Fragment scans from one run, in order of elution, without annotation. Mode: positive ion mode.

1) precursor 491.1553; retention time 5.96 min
# top
334.0970 149.0603 105.0340
# high
475.1083 371.0820
# mid
476.1119 389.0920 335.1001 285.0656 267.0550 215.0234 197.0127 179.0020 150.0635

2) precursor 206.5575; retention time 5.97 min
# top
197.0129 179.0012 105.0341
# high
160.9920
# mid
202.0150 184.0048 165.9952 161.9942 147.9822 117.0009 106.0372 95.0502 77.0410

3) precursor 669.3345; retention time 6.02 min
# top
373.2278
# high
391.2384 355.2169
# mid
669.3347 392.2421 374.2312
# low
375.2314 356.2216 353.0800 337.1064

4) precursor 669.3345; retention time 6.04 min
# top
373.2274
# high
391.2392 374.2299 355.2172
# mid
669.3328 392.2420 353.0801 337.1041
# low
371.2117 356.2205 353.1989 353.1605 338.1085 337.2068

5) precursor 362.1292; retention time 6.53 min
# top
163.0760 105.0340
# mid
164.0791 106.0372
# low
215.0238 197.0105 179.0059 160.9909 91.0541

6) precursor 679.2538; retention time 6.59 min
# top
365.1367 337.1061
# high
366.1413 338.1094
# low
355.2176 339.1103 209.0807 197.0806 163.0765 158.0924 149.0581 137.0589 133.0866 123.0427

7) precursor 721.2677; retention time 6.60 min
# top
365.1369
# high
163.0769
# mid
381.1859 379.2460 379.1166 377.2701 366.1396 197.0802 137.0597 123.0401
# low
380.1254 253.1071 181.0831 139.0058

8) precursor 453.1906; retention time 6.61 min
# top
453.1899
# mid
451.2684 450.2956 331.1545 295.0771 215.0251 197.0109 179.0033 163.0752 157.0172 105.0339
# low
301.1015 184.0743 135.1174

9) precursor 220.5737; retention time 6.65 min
# top
215.0244 197.0124 179.0018 105.0338
# high
160.9919
# mid
202.0167 199.0446 198.0185 184.0051 165.9961 161.0965 147.9838 106.0375 77.0395

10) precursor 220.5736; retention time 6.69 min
# top
215.0233 197.0121 179.0025 105.0342
# high
160.9922
# mid
216.0267 198.0190 184.0042 166.9964 165.9945 161.9932 147.9839 77.0399

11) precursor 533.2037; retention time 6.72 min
# top
503.1404 399.1139 163.0760 105.0343
# high
521.1509 504.1446 381.1031 362.1289 301.1102
# mid
400.1166 319.0509 215.0240 195.0889 164.0796

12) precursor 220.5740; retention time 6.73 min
# top
215.0239 197.0124 105.0341
# high
179.0023 160.9919
# mid
184.0050 165.9955 147.9830 95.0497 77.0398
# low
217.0276 202.0161 168.0093 117.0025

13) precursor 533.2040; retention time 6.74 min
# top
503.1404 399.1140 163.0760 105.0342
# high
521.1509 504.1430 381.1035 362.1290 301.1102
# mid
400.1179 215.0237 197.0133 195.0885 164.0793

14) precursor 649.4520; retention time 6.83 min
# top
649.4529
# mid
365.1383
# low
647.4342 366.1421 337.2086 337.1065 311.1475 309.1694 309.1319 307.1510 181.0859 133.0861 123.0405 89.0601

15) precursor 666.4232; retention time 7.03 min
# top
666.4200
# high
663.4689
# mid
664.4716 663.4136 133.0868 89.0608
# low
663.9138 377.2181 333.1902 221.1383 188.1041 177.1127 166.0908 144.0778

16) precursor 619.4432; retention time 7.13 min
# top
619.4424
# mid
540.0088
# low
558.0205 541.0112 477.9922 475.9971 455.9877 415.9764 413.9797 393.9733 351.9617 331.9558 323.2572 319.2263

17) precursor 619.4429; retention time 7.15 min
# top
619.4427
# mid
540.0084
# low
558.0200 541.0129 477.9919 475.9958 457.9879 455.9905 415.9736 413.9791 393.9732 351.9618 331.9568 323.2585

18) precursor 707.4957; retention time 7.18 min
# top
707.4958

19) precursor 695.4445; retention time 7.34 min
# top
695.4424
# mid
693.4813 355.2850 177.1133 133.0872 89.0608
# low
692.9328 692.4352 377.2188 333.1886 289.1629 210.1174 166.0911 144.0790

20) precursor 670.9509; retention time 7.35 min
# top
668.4471 667.4449
# high
669.4485 177.1136 133.0867
# mid
377.2177 355.2855 333.1883 221.1409 166.0901 144.0783 89.0610
# low
289.1633 134.0915

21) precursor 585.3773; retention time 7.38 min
# top
585.3751
# mid
582.8704 582.3658 133.0867 89.0605
# low
583.8687 583.3683 377.2149 333.1908 289.1637 221.1408 177.1127 166.0910 144.0778

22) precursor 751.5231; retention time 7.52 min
# top
751.5223
# low
277.2174 133.0865

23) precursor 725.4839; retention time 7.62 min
# top
725.4854
# low
723.4669 723.3660 722.5220 721.5181 385.1852 365.1334 303.1844 197.0794 193.0844 177.1107 137.0577 133.0877 123.0417

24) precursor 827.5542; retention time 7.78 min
# top
827.5534
# low
824.5551 397.1882 283.1265 278.2247 277.2179 233.1920 223.0944 209.0809 195.1029 181.0857 123.0425 97.0655

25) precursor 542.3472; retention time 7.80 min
# top
542.3453
# mid
539.3355 495.2590 451.2312 407.2058 123.0435 121.0652
# low
540.3433 539.8422 539.2787 363.1808 277.2205 233.1900 165.0918

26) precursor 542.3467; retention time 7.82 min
# top
542.3464
# mid
539.3362 451.2323 121.0647
# low
540.3439 539.8428 495.2632 407.2074 363.1780 277.2195 237.1105 233.1932 209.0799 123.0414

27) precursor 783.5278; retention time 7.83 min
# top
783.5276
# low
781.5162 781.4593 689.8674 295.1565 255.1194 253.1054 237.1084 209.0795 197.0788 184.0717 181.0857 133.0879 123.0422

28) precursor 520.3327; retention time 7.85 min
# top
520.3327
# mid
517.3267 451.2374
# low
518.3251 517.8214 517.3967 495.2535 407.2086 363.1779 233.1914 139.0737 123.0804 123.0422 121.0656

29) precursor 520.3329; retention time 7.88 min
# top
520.3323
# mid
518.3821 517.3868 517.3212 451.2339 407.2055 363.1816 137.0590 123.0423 121.0651
# low
223.0923 197.0790 125.0621 107.0893

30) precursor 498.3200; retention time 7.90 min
# top
498.3196
# mid
495.8190 495.3127 495.2646 407.2068 237.1092 209.0767 197.0779 181.0815 165.0901 139.0759 137.0594 123.0440 121.0661

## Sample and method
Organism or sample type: Homo sapiens
Mass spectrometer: maXis
Material: infant stool
Clinical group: preterm infant
Method: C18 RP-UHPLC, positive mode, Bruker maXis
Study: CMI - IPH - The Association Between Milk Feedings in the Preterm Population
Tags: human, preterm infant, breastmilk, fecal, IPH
